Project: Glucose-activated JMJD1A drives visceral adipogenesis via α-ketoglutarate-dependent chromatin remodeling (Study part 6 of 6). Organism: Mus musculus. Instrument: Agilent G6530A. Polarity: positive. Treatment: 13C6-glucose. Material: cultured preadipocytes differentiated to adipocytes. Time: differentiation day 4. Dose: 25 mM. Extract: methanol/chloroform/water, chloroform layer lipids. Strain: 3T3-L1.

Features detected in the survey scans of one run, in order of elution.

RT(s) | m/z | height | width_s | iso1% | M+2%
759 | 556.510 | 5.9e2 | 10 | - | -
759 | 555.507 | 5.7e2 | 9 | - | -
759 | 557.512 | 4.4e2 | 13 | - | -
759 | 825.661 | 4.1e2 | 18 | - | -
759 | 207.162 | 3.6e2 | 8 | - | -
759 | 631.549 | 3.2e2 | 6 | - | -
760 | 558.516 | 6.0e2 | 13 | 55 | 91
760 | 1194.812 | 6.0e2 | 12 | 102 | 38
760 | 365.357 | 4.3e2 | 3 | - | -
760 | 776.561 | 3.6e2 | 13 | - | -
760 | 574.552 | 3.5e2 | 8 | - | -
760 | 629.535 | 8.6e2 | 22 | 41 | -
760 | 828.642 | 3.9e2 | 19 | - | -
761 | 114.093 | 3.8e2 | 3 | - | -
762 | 773.608 | 9.4e2 | 7 | - | -
762 | 732.547 | 4.2e2 | 13 | - | -
762 | 828.651 | 3.7e2 | 9 | - | -
762 | 537.532 | 2.8e2 | 12 | - | -
762 | 111.047 | 2.8e2 | 5 | - | -
763 | 314.268 | 6.5e2 | 9 | - | -
763 | 366.368 | 5.7e2 | 5 | - | -
763 | 593.516 | 4.8e2 | 13 | 52 | -
763 | 209.201 | 4.6e2 | 13 | - | -
763 | 280.161 | 4.4e2 | 17 | - | -
764 | 619.568 | 4.9e2 | 9 | 44 | -
764 | 372.257 | 4.5e2 | 32 | - | -
764 | 575.508 | 4.4e2 | 6 | - | -
764 | 616.556 | 4.2e2 | 15 | - | -
764 | 638.553 | 3.9e2 | 16 | - | -
764 | 796.598 | 3.5e2 | 4 | - | -
764 | 339.344 | 6.5e2 | 34 | - | -
764 | 155.073 | 3.6e2 | 8 | - | -
764 | 115.077 | 3.0e2 | 38 | - | -
765 | 339.289 | 6.1e2 | 11 | - | -
765 | 704.556 | 4.7e2 | 15 | - | -
766 | 269.212 | 3.8e2 | 3 | - | -
766 | 578.513 | 3.1e2 | 11 | - | -
766 | 424.261 | 2.9e2 | 17 | - | -
766 | 617.559 | 5.3e2 | 11 | 48 | -
766 | 281.211 | 3.9e2 | 14 | - | -
766 | 255.232 | 3.5e2 | 9 | - | -
766 | 658.543 | 3.3e2 | 11 | - | -
766 | 102.130 | 3.0e2 | 6 | - | -
766 | 621.573 | 2.8e2 | 12 | - | -
767 | 575.520 | 5.4e2 | 8 | - | -
767 | 163.134 | 4.3e2 | 32 | - | -
767 | 249.203 | 2.8e2 | 19 | - | -
768 | 342.298 | 4.8e2 | 11 | - | -
768 | 829.647 | 3.0e2 | 7 | - | -
768 | 654.555 | 2.8e2 | 7 | - | -
768 | 775.638 | 1.1e3 | 24 | 38 | -
768 | 537.490 | 5.8e2 | 9 | 48 | -
768 | 630.536 | 3.2e2 | 9 | - | -
768 | 641.568 | 3.1e2 | 10 | - | -
769 | 252.187 | 8.4e2 | 60 | - | -
769 | 329.162 | 4.2e2 | 3 | - | -
769 | 576.530 | 3.8e2 | 4 | - | -
770 | 172.147 | 9.5e2 | 52 | - | -
770 | 798.629 | 7.0e2 | 21 | - | -
770 | 252.190 | 6.7e2 | 7 | - | -
770 | 628.532 | 4.9e2 | 10 | - | -
770 | 732.553 | 4.5e2 | 15 | - | -
770 | 299.258 | 3.9e2 | 8 | - | -
770 | 639.554 | 3.3e2 | 7 | - | -
770 | 269.216 | 5.3e2 | 27 | - | -
770 | 652.550 | 4.5e2 | 13 | - | -
770 | 155.108 | 3.0e2 | 8 | - | -
771 | 924.012 | 4.0e2 | 97 | - | -
772 | 572.523 | 1.1e3 | 10 | 41 | -
772 | 586.510 | 5.2e2 | 12 | - | -
772 | 757.588 | 3.7e2 | 17 | - | -
772 | 284.291 | 4.0e2 | 5 | - | -
772 | 183.090 | 3.7e2 | 20 | - | -
773 | 225.133 | 3.9e2 | 3 | - | -
773 | 778.563 | 2.9e2 | 6 | - | -
774 | 586.503 | 5.0e2 | 7 | - | -
774 | 874.644 | 3.8e2 | 12 | 61 | -
774 | 114.111 | 3.6e2 | 3 | - | -
774 | 281.208 | 4.4e2 | 7 | - | -
774 | 635.543 | 3.8e2 | 7 | 35 | -
774 | 448.289 | 3.7e2 | 50 | - | -
775 | 804.589 | 4.3e2 | 9 | - | -
776 | 219.176 | 4.1e2 | 17 | - | -
776 | 840.648 | 9.8e2 | 11 | 51 | -
776 | 634.543 | 6.9e2 | 7 | - | -
776 | 404.234 | 3.4e2 | 17 | - | -
777 | 791.635 | 5.5e2 | 11 | - | -
777 | 365.358 | 4.6e2 | 40 | - | -
778 | 800.645 | 5.4e2 | 5 | - | -
778 | 835.662 | 3.9e2 | 8 | - | -
778 | 139.119 | 3.2e2 | 7 | - | -
778 | 772.616 | 3.2e2 | 13 | - | -
780 | 281.212 | 5.4e2 | 10 | - | -
780 | 578.512 | 1.2e3 | 10 | 36 | 15
780 | 846.634 | 3.0e2 | 9 | - | -
780 | 627.544 | 2.8e2 | 10 | - | -
781 | 609.602 | 9.6e2 | 9 | - | -
781 | 225.130 | 3.6e2 | 7 | - | -
781 | 1130.123 | 3.6e2 | 5 | - | -
781 | 751.515 | 3.5e2 | 4 | - | -
781 | 239.151 | 3.3e2 | 17 | - | -
781 | 783.487 | 2.9e2 | 8 | - | -
782 | 578.515 | 1.1e3 | 7 | 37 | 15
782 | 736.513 | 5.4e2 | 7 | 43 | 91
782 | 255.233 | 3.2e2 | 5 | - | -
782 | 707.491 | 1.2e3 | 6 | - | -
782 | 1325.887 | 4.6e2 | 7 | 90 | -
782 | 607.390 | 3.9e2 | 7 | - | -
782 | 680.477 | 3.4e2 | 7 | - | -
782 | 752.544 | 3.3e2 | 11 | - | -
782 | 147.065 | 2.8e2 | 19 | - | -
783 | 694.494 | 6.8e2 | 8 | 51 | -
783 | 722.519 | 3.4e2 | 11 | 70 | -
784 | 866.660 | 3.8e2 | 10 | - | -
784 | 237.181 | 3.5e2 | 24 | - | -
785 | 540.495 | 5.3e2 | 7 | - | -
785 | 541.497 | 3.3e2 | 4 | - | -
785 | 205.145 | 3.1e2 | 12 | - | -
786 | 252.188 | 8.2e2 | 11 | - | -
786 | 768.573 | 4.8e2 | 5 | - | -
786 | 807.605 | 3.0e2 | 6 | - | -
786 | 399.342 | 2.8e2 | 7 | - | -
786 | 606.566 | 4.6e2 | 7 | - | -
786 | 1142.954 | 4.5e2 | 5 | 82 | -
786 | 424.260 | 3.8e2 | 4 | - | -
786 | 207.164 | 3.6e2 | 5 | - | -
787 | 130.160 | 8.4e2 | 27 | - | -
787 | 611.553 | 6.8e2 | 7 | - | -
787 | 607.568 | 5.0e2 | 6 | 49 | -
787 | 269.212 | 3.9e2 | 6 | - | -
787 | 626.542 | 3.8e2 | 3 | - | -
787 | 297.245 | 3.8e2 | 46 | - | -
788 | 605.563 | 5.9e2 | 6 | - | -
788 | 801.656 | 5.0e2 | 25 | - | -
788 | 663.560 | 4.2e2 | 5 | - | -
788 | 604.560 | 4.1e2 | 6 | - | -
788 | 207.160 | 3.5e2 | 11 | - | -
788 | 112.075 | 3.4e2 | 9 | - | -
788 | 343.153 | 2.9e2 | 19 | - | -
788 | 339.285 | 2.8e2 | 3 | - | -
788 | 660.557 | 1.1e3 | 9 | 62 | 18
788 | 848.646 | 6.8e2 | 9 | 54 | -
788 | 960.018 | 3.4e2 | 5 | 77 | -
788 | 117.094 | 3.3e2 | 29 | - | -
788 | 396.352 | 2.8e2 | 15 | - | -
789 | 850.675 | 4.0e2 | 11 | - | -
789 | 202.144 | 4.0e2 | 10 | - | -
789 | 101.069 | 3.6e2 | 13 | - | -
789 | 495.571 | 2.8e2 | 15 | - | -
790 | 615.534 | 1.1e3 | 7 | 63 | 48
790 | 818.652 | 1.0e3 | 13 | - | -
790 | 782.596 | 9.1e2 | 10 | - | -
790 | 252.189 | 7.8e2 | 22 | - | -
790 | 789.633 | 6.9e2 | 4 | - | -
790 | 414.304 | 4.8e2 | 46 | - | -
790 | 168.036 | 4.3e2 | 9 | - | -
790 | 822.635 | 4.1e2 | 9 | - | -
790 | 255.232 | 4.0e2 | 9 | - | -
790 | 748.587 | 3.6e2 | 7 | 65 | -
790 | 435.322 | 3.5e2 | 5 | - | -
790 | 282.279 | 3.2e2 | 14 | - | -
790 | 420.232 | 3.1e2 | 23 | - | -
790 | 524.548 | 7.4e2 | 9 | - | -
790 | 329.159 | 5.9e2 | 37 | - | -
790 | 367.373 | 3.5e2 | 9 | - | -
791 | 508.579 | 5.5e2 | 11 | 36 | -
791 | 205.143 | 3.7e2 | 5 | - | -
792 | 369.350 | 3.3e2 | 26 | - | -
792 | 759.597 | 3.2e2 | 11 | - | -
792 | 296.242 | 7.9e2 | 45 | - | -
792 | 567.564 | 3.6e2 | 12 | - | -
792 | 101.067 | 3.3e2 | 7 | - | -
792 | 168.121 | 3.3e2 | 9 | - | -
793 | 424.263 | 5.1e2 | 26 | - | -
793 | 387.276 | 4.8e2 | 15 | - | -
793 | 404.236 | 3.2e2 | 8 | - | -
794 | 824.644 | 1.2e3 | 8 | 57 | -
794 | 789.655 | 1.0e3 | 7 | - | -
794 | 566.515 | 8.0e2 | 5 | - | -
794 | 789.617 | 6.9e2 | 4 | - | -
794 | 758.587 | 6.8e2 | 8 | - | -
794 | 525.565 | 5.1e2 | 5 | - | -
794 | 768.588 | 5.0e2 | 9 | 52 | -
794 | 789.670 | 1.0e3 | 5 | 59 | -
794 | 839.693 | 7.4e2 | 7 | 63 | -
794 | 758.597 | 7.4e2 | 7 | - | -
794 | 280.160 | 5.3e2 | 9 | - | -
794 | 807.615 | 4.3e2 | 11 | - | -
794 | 144.103 | 4.2e2 | 9 | - | -
795 | 650.536 | 1.2e3 | 9 | - | -
795 | 627.561 | 7.8e2 | 5 | - | -
795 | 281.209 | 7.7e2 | 13 | - | -
795 | 636.554 | 5.7e2 | 11 | - | -
795 | 239.149 | 3.0e2 | 8 | - | -
796 | 436.341 | 1.1e3 | 34 | 36 | -
796 | 651.552 | 7.0e2 | 6 | - | -
796 | 787.659 | 6.8e2 | 8 | - | -
796 | 622.606 | 4.6e2 | 5 | 55 | -
796 | 163.134 | 3.7e2 | 25 | - | -
796 | 129.053 | 3.0e2 | 17 | - | -
